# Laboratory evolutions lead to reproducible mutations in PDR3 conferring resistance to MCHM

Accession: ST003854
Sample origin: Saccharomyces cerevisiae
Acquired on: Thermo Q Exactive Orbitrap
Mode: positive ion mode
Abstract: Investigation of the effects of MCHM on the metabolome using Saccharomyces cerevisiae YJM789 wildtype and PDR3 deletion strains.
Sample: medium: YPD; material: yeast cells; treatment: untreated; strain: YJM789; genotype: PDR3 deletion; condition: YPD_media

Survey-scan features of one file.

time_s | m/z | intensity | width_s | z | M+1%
158 | 117.139 | 8.8e5 | 5 | - | -
158 | 253.117 | 5.6e5 | 4 | - | -
158 | 272.640 | 5.1e5 | 3 | - | -
158 | 526.225 | 4.7e5 | 2 | - | -
158 | 124.087 | 4.2e5 | 5 | - | -
158 | 200.632 | 4.2e5 | 5 | - | -
158 | 312.167 | 2.7e5 | 6 | - | -
158 | 307.133 | 2.2e5 | 4 | - | -
158 | 380.337 | 1.9e5 | 11 | - | -
158 | 103.132 | 1.7e5 | 14 | - | -
159 | 144.108 | 1.9e6 | 6 | - | -
159 | 308.687 | 1.7e6 | 4 | 2 | 29
159 | 264.661 | 1.6e6 | 6 | 2 | 23
159 | 310.177 | 9.8e5 | 6 | - | -
159 | 231.601 | 9.7e5 | 6 | - | -
159 | 411.235 | 9.7e5 | 3 | 2 | 42
159 | 143.100 | 8.9e5 | 10 | - | -
159 | 124.096 | 8.0e5 | 5 | - | -
159 | 528.315 | 7.0e5 | 6 | 1 | 23
159 | 343.185 | 6.4e5 | 4 | - | -
159 | 123.088 | 5.4e5 | 6 | - | -
159 | 416.196 | 4.3e5 | 3 | - | -
159 | 389.240 | 3.9e5 | 9 | - | -
159 | 144.610 | 2.8e5 | 6 | - | -
159 | 237.637 | 2.7e5 | 11 | - | -
159 | 178.071 | 2.3e5 | 31 | - | -
159 | 128.071 | 1.7e6 | 7 | - | -
159 | 292.625 | 1.5e6 | 3 | - | -
159 | 242.562 | 1.0e6 | 4 | - | -
159 | 249.145 | 9.3e5 | 6 | - | -
159 | 202.119 | 5.8e5 | 17 | - | -
159 | 176.105 | 4.8e5 | 6 | - | -
159 | 724.410 | 4.7e5 | 4 | - | -
159 | 136.076 | 2.7e5 | 10 | - | -
159 | 375.236 | 2.2e5 | 7 | - | -
159 | 272.161 | 1.6e5 | 4 | - | -
160 | 717.890 | 1.1e6 | 3 | 2 | 82
160 | 155.592 | 1.1e6 | 6 | 2 | 17
160 | 556.321 | 9.9e5 | 6 | 1 | 29
160 | 319.162 | 9.1e5 | 5 | - | -
160 | 301.667 | 9.0e5 | 4 | - | -
160 | 553.766 | 6.1e5 | 3 | 2 | 50
160 | 209.637 | 5.8e5 | 8 | - | -
160 | 223.635 | 5.7e5 | 8 | - | -
160 | 337.198 | 5.6e5 | 3 | - | -
160 | 178.600 | 4.7e5 | 10 | - | -
160 | 266.148 | 4.2e5 | 11 | - | -
160 | 250.166 | 2.7e5 | 5 | - | -
160 | 313.649 | 2.7e5 | 4 | - | -
160 | 180.598 | 2.6e5 | 3 | - | -
160 | 335.644 | 2.6e5 | 5 | - | -
160 | 403.231 | 2.3e5 | 13 | - | -
160 | 172.619 | 2.1e5 | 3 | - | -
160 | 256.176 | 1.5e5 | 7 | - | -
161 | 271.104 | 1.5e6 | 3 | - | -
161 | 303.203 | 9.4e5 | 6 | - | -
161 | 379.694 | 9.2e5 | 5 | 2 | 30
161 | 438.739 | 8.2e5 | 4 | - | -
161 | 221.109 | 7.1e5 | 5 | - | -
161 | 236.648 | 4.6e5 | 11 | - | -
161 | 337.172 | 4.6e5 | 5 | - | -
161 | 361.701 | 4.5e5 | 3 | - | -
161 | 375.224 | 4.1e5 | 7 | - | -
161 | 199.624 | 3.6e5 | 7 | - | -
161 | 397.220 | 3.5e5 | 6 | - | -
161 | 374.240 | 3.5e5 | 10 | - | -
161 | 114.055 | 3.4e5 | 42 | - | -
161 | 472.288 | 2.8e5 | 6 | - | -
161 | 235.143 | 2.7e5 | 3 | - | -
161 | 216.645 | 1.5e5 | 5 | - | -
162 | 188.116 | 1.9e6 | 7 | 2 | 18
162 | 222.614 | 1.2e6 | 4 | - | -
162 | 192.598 | 1.0e6 | 4 | - | -
162 | 347.229 | 8.3e5 | 6 | - | -
162 | 243.158 | 7.8e5 | 6 | 2 | 33
162 | 252.637 | 6.2e5 | 4 | - | -
162 | 414.235 | 5.7e5 | 5 | - | -
162 | 146.081 | 5.6e5 | 10 | - | -
162 | 188.122 | 4.5e5 | 7 | - | -
162 | 133.061 | 4.2e5 | 20 | - | -
162 | 238.148 | 3.6e5 | 9 | - | -
162 | 406.225 | 3.4e5 | 4 | - | -
162 | 177.103 | 3.2e5 | 3 | - | -
162 | 207.111 | 2.6e5 | 7 | - | -
162 | 335.188 | 1.9e5 | 3 | - | -
162 | 229.634 | 1.9e5 | 6 | - | -
162 | 384.188 | 1.8e5 | 5 | - | -
162 | 274.158 | 1.7e5 | 3 | - | -
163 | 432.246 | 1.0e6 | 3 | - | -
163 | 279.666 | 9.6e5 | 4 | - | -
163 | 324.172 | 9.4e5 | 4 | 2 | 40
163 | 237.619 | 8.9e5 | 4 | - | -
163 | 134.574 | 7.4e5 | 3 | - | -
163 | 644.337 | 7.0e5 | 3 | - | -
163 | 61.042 | 6.6e5 | 12 | - | -
163 | 232.603 | 6.3e5 | 4 | - | -
163 | 114.563 | 6.2e5 | 4 | - | -
163 | 280.638 | 5.1e5 | 3 | - | -
163 | 584.341 | 4.6e5 | 3 | - | -
163 | 198.088 | 4.2e5 | 4 | - | -
163 | 218.081 | 3.1e5 | 3 | - | -
163 | 664.828 | 2.7e5 | 3 | - | -
163 | 271.632 | 2.2e5 | 4 | - | -
163 | 208.635 | 1.8e5 | 5 | - | -
163 | 324.154 | 1.2e6 | 3 | - | -
163 | 194.632 | 7.8e5 | 8 | - | -
163 | 419.214 | 7.4e5 | 2 | - | -
163 | 308.669 | 7.3e5 | 3 | - | -
163 | 554.305 | 6.9e5 | 3 | - | -
163 | 188.176 | 6.4e5 | 9 | - | -
163 | 238.640 | 5.8e5 | 8 | - | -
163 | 625.343 | 5.3e5 | 2 | - | -
163 | 338.177 | 5.0e5 | 4 | - | -
163 | 245.648 | 4.0e5 | 5 | - | -
163 | 209.619 | 3.8e5 | 10 | - | -
163 | 143.118 | 3.8e5 | 6 | - | -
163 | 194.619 | 3.2e5 | 8 | - | -
163 | 294.672 | 3.0e5 | 5 | - | -
163 | 259.141 | 2.9e5 | 9 | - | -
163 | 230.630 | 2.8e5 | 9 | - | -
163 | 171.593 | 2.3e5 | 3 | - | -
163 | 259.645 | 2.1e5 | 4 | - | -
163 | 144.066 | 1.9e5 | 9 | - | -
163 | 234.947 | 1.6e5 | 10 | - | -
164 | 187.624 | 1.9e6 | 8 | 2 | 21
164 | 333.214 | 1.8e6 | 4 | - | -
164 | 263.653 | 1.3e6 | 3 | - | -
164 | 342.177 | 1.1e6 | 4 | - | -
164 | 597.336 | 9.7e5 | 3 | - | -
164 | 107.554 | 8.6e5 | 5 | - | -
164 | 350.685 | 5.7e5 | 5 | - | -
164 | 223.142 | 4.8e5 | 4 | - | -
164 | 201.627 | 4.3e5 | 14 | - | -
164 | 245.138 | 4.2e5 | 13 | - | -
164 | 83.072 | 3.8e5 | 16 | - | -
164 | 202.624 | 3.2e5 | 5 | - | -
164 | 245.169 | 2.9e5 | 10 | - | -
164 | 195.111 | 2.9e5 | 7 | - | -
165 | 446.736 | 1.7e6 | 4 | 2 | 42
165 | 151.097 | 1.6e6 | 6 | - | -
165 | 129.066 | 1.1e6 | 5 | - | -
165 | 400.231 | 1.1e6 | 3 | - | -
165 | 322.181 | 7.9e5 | 2 | - | -
165 | 202.629 | 7.4e5 | 6 | - | -
165 | 236.150 | 5.6e5 | 11 | - | -
165 | 216.135 | 5.4e5 | 7 | - | -
165 | 181.108 | 5.4e5 | 7 | - | -
165 | 214.096 | 4.8e5 | 4 | - | -
165 | 235.081 | 4.6e5 | 4 | - | -
165 | 196.095 | 4.0e5 | 7 | - | -
165 | 690.345 | 3.8e5 | 4 | 2 | 94
165 | 259.153 | 3.1e5 | 9 | - | -
165 | 185.614 | 3.0e5 | 3 | - | -
165 | 224.642 | 2.6e5 | 5 | - | -
166 | 321.185 | 1.9e6 | 3 | 2 | 31
166 | 270.120 | 1.8e6 | 3 | - | -
166 | 123.582 | 1.4e6 | 5 | - | -
166 | 301.187 | 1.2e6 | 5 | - | -
166 | 128.068 | 1.0e6 | 4 | - | -
166 | 193.624 | 7.7e5 | 7 | - | -
166 | 288.653 | 7.1e5 | 4 | - | -
166 | 229.130 | 6.2e5 | 4 | - | -
166 | 308.177 | 5.8e5 | 4 | - | -
166 | 257.143 | 5.6e5 | 4 | - | -
166 | 229.143 | 5.5e5 | 7 | - | -
166 | 83.050 | 4.2e5 | 47 | - | -
166 | 238.609 | 4.0e5 | 4 | - | -
166 | 267.150 | 3.8e5 | 7 | - | -
166 | 231.140 | 3.7e5 | 9 | - | -
166 | 264.648 | 3.6e5 | 3 | - | -
166 | 431.215 | 3.3e5 | 6 | - | -
166 | 315.656 | 3.0e5 | 4 | - | -
167 | 195.621 | 2.0e6 | 3 | - | -
167 | 414.222 | 1.1e6 | 3 | - | -
167 | 221.625 | 9.7e5 | 4 | - | -
167 | 193.611 | 9.5e5 | 4 | - | -
167 | 400.219 | 8.4e5 | 4 | - | -
167 | 215.127 | 5.7e5 | 6 | - | -
167 | 252.145 | 5.7e5 | 9 | - | -
167 | 139.098 | 5.1e5 | 5 | - | -
167 | 381.693 | 4.8e5 | 3 | - | -
167 | 272.658 | 4.3e5 | 3 | - | -
167 | 287.664 | 4.2e5 | 6 | - | -
167 | 634.320 | 3.9e5 | 3 | - | -
167 | 399.217 | 3.4e5 | 4 | - | -
167 | 185.098 | 3.2e5 | 3 | - | -
167 | 260.143 | 3.2e5 | 4 | - | -
167 | 230.138 | 2.0e5 | 6 | - | -
167 | 111.522 | 1.9e5 | 11 | - | -
168 | 456.233 | 1.9e6 | 4 | 2 | 49
168 | 532.779 | 1.7e6 | 5 | 2 | 61
168 | 200.076 | 1.4e6 | 4 | - | -
168 | 122.059 | 1.2e6 | 4 | - | -
168 | 231.632 | 1.0e6 | 6 | - | -
168 | 570.300 | 8.0e5 | 4 | - | -
168 | 437.207 | 7.1e5 | 4 | - | -
168 | 414.235 | 5.9e5 | 2 | - | -
168 | 146.081 | 5.6e5 | 6 | - | -
168 | 682.365 | 5.1e5 | 4 | - | -
168 | 110.081 | 4.5e5 | 3 | - | -
168 | 360.225 | 2.5e5 | 6 | - | -
168 | 290.146 | 1.9e6 | 9 | 1 | 11
168 | 432.221 | 1.8e6 | 3 | - | -
168 | 528.771 | 9.9e5 | 3 | 2 | 56
168 | 173.608 | 8.1e5 | 4 | - | -
168 | 544.273 | 8.1e5 | 3 | - | -
168 | 428.200 | 7.4e5 | 3 | - | -
168 | 180.616 | 7.4e5 | 8 | - | -
168 | 399.145 | 6.3e5 | 4 | - | -
168 | 309.166 | 5.8e5 | 6 | - | -
168 | 564.283 | 5.7e5 | 3 | - | -
168 | 164.093 | 5.2e5 | 4 | - | -
168 | 228.596 | 4.8e5 | 7 | - | -
168 | 298.097 | 4.0e5 | 3 | - | -
168 | 407.209 | 3.9e5 | 3 | - | -
168 | 448.236 | 3.5e5 | 5 | - | -
168 | 358.683 | 3.5e5 | 3 | - | -
168 | 179.608 | 3.2e5 | 6 | - | -
168 | 231.624 | 3.0e5 | 4 | - | -
168 | 217.634 | 2.0e5 | 3 | - | -
168 | 218.985 | 1.8e5 | 14 | - | -
169 | 430.212 | 2.1e6 | 4 | 2 | 46
169 | 159.095 | 1.7e6 | 6 | - | -
169 | 275.172 | 1.7e6 | 7 | - | -
169 | 262.140 | 1.5e6 | 6 | - | -
169 | 129.576 | 1.5e6 | 4 | - | -
169 | 70.066 | 1.4e6 | 6 | - | -
169 | 150.090 | 1.1e6 | 4 | - | -
169 | 117.076 | 1.1e6 | 4 | - | -
169 | 131.574 | 1.1e6 | 6 | - | -
169 | 129.582 | 8.4e5 | 4 | - | -
169 | 157.109 | 7.3e5 | 4 | - | -
169 | 112.087 | 7.3e5 | 6 | - | -
169 | 237.632 | 6.8e5 | 4 | - | -
169 | 174.100 | 6.5e5 | 4 | - | -
169 | 403.698 | 5.9e5 | 4 | - | -
169 | 411.217 | 5.9e5 | 5 | - | -
169 | 152.087 | 5.2e5 | 5 | - | -
169 | 244.130 | 4.7e5 | 6 | - | -
169 | 139.083 | 4.6e5 | 4 | - | -
169 | 538.219 | 4.3e5 | 3 | - | -
169 | 279.648 | 3.6e5 | 4 | - | -
169 | 194.614 | 3.5e5 | 4 | - | -
169 | 344.175 | 3.4e5 | 5 | - | -
169 | 550.765 | 3.1e5 | 4 | - | -
169 | 258.145 | 2.7e5 | 6 | - | -
169 | 224.624 | 2.5e5 | 5 | - | -
170 | 398.209 | 1.8e6 | 4 | 2 | 37
170 | 404.214 | 1.5e6 | 4 | - | -
170 | 145.097 | 1.4e6 | 6 | - | -
170 | 172.090 | 1.1e6 | 4 | - | -
170 | 115.579 | 1.1e6 | 5 | - | -
170 | 93.572 | 1.1e6 | 4 | - | -
170 | 480.226 | 1.1e6 | 5 | 2 | 50
170 | 233.138 | 1.1e6 | 4 | - | -
170 | 394.692 | 9.9e5 | 4 | 2 | 39
170 | 114.085 | 9.1e5 | 3 | - | -
170 | 332.562 | 9.0e5 | 11 | 2 | 31
170 | 336.670 | 7.0e5 | 4 | - | -
170 | 457.733 | 6.9e5 | 3 | 2 | 40
170 | 267.120 | 6.6e5 | 6 | - | -
170 | 398.166 | 6.3e5 | 3 | - | -
170 | 201.609 | 5.7e5 | 3 | - | -
170 | 237.619 | 5.7e5 | 4 | - | -
170 | 301.661 | 5.6e5 | 4 | - | -
170 | 181.594 | 4.7e5 | 4 | - | -
170 | 180.603 | 4.6e5 | 6 | - | -
170 | 214.130 | 4.4e5 | 6 | - | -
170 | 103.073 | 4.3e5 | 3 | - | -
170 | 137.589 | 4.2e5 | 3 | - | -
170 | 359.171 | 3.6e5 | 3 | - | -
170 | 245.125 | 3.5e5 | 5 | - | -
170 | 160.103 | 3.5e5 | 4 | - | -
170 | 217.106 | 3.5e5 | 6 | - | -
170 | 158.603 | 3.3e5 | 6 | - | -
170 | 83.072 | 3.0e5 | 15 | - | -
170 | 475.246 | 2.6e5 | 4 | - | -
170 | 202.119 | 1.9e5 | 9 | - | -
171 | 142.098 | 1.3e6 | 4 | - | -
171 | 416.226 | 1.1e6 | 4 | - | -
171 | 143.106 | 1.0e6 | 4 | - | -
171 | 194.601 | 6.7e5 | 4 | - | -
171 | 393.210 | 6.6e5 | 6 | - | -
171 | 224.132 | 5.6e5 | 4 | - | -
171 | 125.086 | 4.5e5 | 3 | - | -
171 | 273.156 | 4.3e5 | 6 | - | -
171 | 295.631 | 3.5e5 | 3 | - | -
171 | 428.730 | 3.4e5 | 3 | - | -
171 | 159.077 | 3.0e5 | 6 | - | -
171 | 417.691 | 2.8e5 | 4 | - | -
171 | 664.117 | 2.5e5 | 6 | - | -
171 | 89.108 | 2.2e5 | 4 | - | -
172 | 329.182 | 1.9e6 | 4 | 2 | 28
172 | 356.691 | 1.6e6 | 4 | 2 | 28
172 | 352.665 | 1.1e6 | 3 | - | -
172 | 549.776 | 1.0e6 | 3 | 2 | 57
172 | 187.606 | 9.9e5 | 4 | - | -
172 | 158.087 | 9.8e5 | 4 | - | -
172 | 521.763 | 9.7e5 | 4 | 2 | 55
172 | 387.691 | 9.6e5 | 4 | - | -
172 | 171.082 | 9.5e5 | 5 | - | -
172 | 253.117 | 8.8e5 | 5 | - | -
172 | 188.613 | 8.2e5 | 4 | - | -
172 | 294.168 | 7.8e5 | 5 | - | -
172 | 718.345 | 6.3e5 | 3 | - | -
172 | 586.271 | 5.4e5 | 5 | 2 | 43
172 | 231.122 | 5.3e5 | 6 | - | -
172 | 186.124 | 4.7e5 | 5 | - | -
172 | 203.103 | 4.1e5 | 3 | - | -
172 | 166.600 | 3.8e5 | 6 | - | -
172 | 90.007 | 3.8e5 | 19 | - | -
172 | 148.089 | 3.6e5 | 4 | - | -
172 | 341.157 | 2.8e5 | 3 | - | -
172 | 94.046 | 2.1e6 | 20 | - | -
172 | 160.085 | 1.7e6 | 5 | - | -
172 | 248.137 | 1.4e6 | 3 | - | -
172 | 439.728 | 1.2e6 | 3 | 2 | 48
172 | 305.182 | 1.1e6 | 4 | - | -
172 | 131.579 | 9.6e5 | 5 | - | -
172 | 209.606 | 9.5e5 | 6 | - | -
172 | 262.151 | 9.4e5 | 5 | - | -
172 | 260.112 | 8.1e5 | 5 | - | -
172 | 145.085 | 7.2e5 | 5 | - | -
172 | 275.125 | 6.9e5 | 6 | - | -
172 | 189.106 | 5.9e5 | 6 | - | -
172 | 629.800 | 5.3e5 | 4 | - | -
172 | 319.162 | 5.2e5 | 4 | - | -
172 | 274.127 | 4.3e5 | 3 | - | -
172 | 175.108 | 3.8e5 | 6 | - | -
172 | 138.568 | 3.5e5 | 3 | - | -
172 | 260.124 | 3.4e5 | 3 | - | -
172 | 542.294 | 2.4e5 | 4 | - | -
172 | 196.101 | 2.3e5 | 6 | - | -
173 | 397.676 | 2.1e6 | 5 | 2 | 34
173 | 307.649 | 2.1e6 | 5 | 2 | 27
173 | 314.656 | 2.0e6 | 4 | 2 | 25
173 | 271.651 | 1.6e6 | 4 | - | -
173 | 343.677 | 1.5e6 | 3 | - | -
173 | 301.649 | 1.4e6 | 4 | - | -
173 | 266.162 | 9.7e5 | 5 | - | -
173 | 473.716 | 9.1e5 | 6 | 2 | 58
173 | 195.603 | 7.8e5 | 8 | - | -
173 | 561.763 | 6.1e5 | 4 | 2 | 53
173 | 289.162 | 5.8e5 | 6 | - | -
173 | 118.078 | 4.7e5 | 3 | - | -
173 | 246.109 | 4.6e5 | 5 | - | -
173 | 324.651 | 4.5e5 | 2 | - | -
173 | 323.164 | 4.2e5 | 3 | - | -
173 | 415.207 | 3.9e5 | 3 | - | -
173 | 215.619 | 3.3e5 | 8 | - | -
173 | 108.571 | 2.7e5 | 3 | - | -
174 | 409.188 | 2.0e6 | 6 | 2 | 48
174 | 131.082 | 1.9e6 | 5 | - | -
174 | 261.156 | 1.6e6 | 6 | - | -
174 | 532.269 | 1.5e6 | 3 | 2 | 44
174 | 262.123 | 1.3e6 | 3 | - | -
174 | 416.196 | 1.1e6 | 3 | 2 | 36
174 | 524.763 | 9.6e5 | 4 | 2 | 54
174 | 112.520 | 9.1e5 | 6 | - | -
174 | 123.056 | 7.1e5 | 22 | - | -
174 | 134.086 | 5.5e5 | 4 | - | -
174 | 110.015 | 5.0e5 | 8 | - | -
174 | 473.218 | 4.8e5 | 5 | - | -
174 | 450.713 | 4.7e5 | 3 | - | -
174 | 180.022 | 4.5e5 | 21 | - | -
174 | 160.090 | 4.2e5 | 3 | - | -
174 | 419.164 | 4.1e5 | 3 | - | -
174 | 513.747 | 3.8e5 | 5 | - | -
174 | 230.612 | 3.7e5 | 6 | - | -
174 | 420.209 | 3.2e5 | 6 | - | -
174 | 574.284 | 3.0e5 | 4 | - | -
175 | 110.016 | 1.7e6 | 5 | - | -
175 | 498.742 | 1.3e6 | 5 | 2 | 59
175 | 396.162 | 9.7e5 | 3 | - | -
175 | 527.880 | 9.3e5 | 3 | - | -
175 | 340.472 | 8.0e5 | 3 | - | -
175 | 437.699 | 7.2e5 | 6 | 2 | 45
175 | 434.200 | 7.0e5 | 4 | - | -
175 | 380.683 | 6.7e5 | 4 | - | -
175 | 419.215 | 6.2e5 | 4 | - | -
175 | 201.603 | 5.6e5 | 5 | - | -
175 | 344.667 | 5.3e5 | 4 | 2 | 70
175 | 252.127 | 5.2e5 | 8 | - | -
175 | 110.036 | 4.4e5 | 8 | - | -
175 | 369.663 | 4.3e5 | 5 | - | -
175 | 588.275 | 4.2e5 | 3 | - | -
175 | 373.155 | 3.5e5 | 3 | - | -
175 | 280.638 | 3.5e5 | 7 | - | -
175 | 321.601 | 3.3e5 | 3 | - | -
175 | 359.522 | 3.0e5 | 10 | - | -
175 | 223.124 | 2.8e5 | 6 | - | -
175 | 339.159 | 2.6e5 | 3 | - | -
176 | 131.035 | 1.5e6 | 13 | - | -
176 | 146.087 | 1.0e6 | 4 | - | -
176 | 447.726 | 9.9e5 | 3 | 2 | 42
176 | 369.693 | 9.9e5 | 4 | 2 | 48
176 | 396.412 | 8.3e5 | 3 | - | -
176 | 464.231 | 8.1e5 | 4 | 2 | 41
176 | 451.712 | 4.8e5 | 5 | - | -
176 | 528.548 | 3.6e5 | 3 | - | -
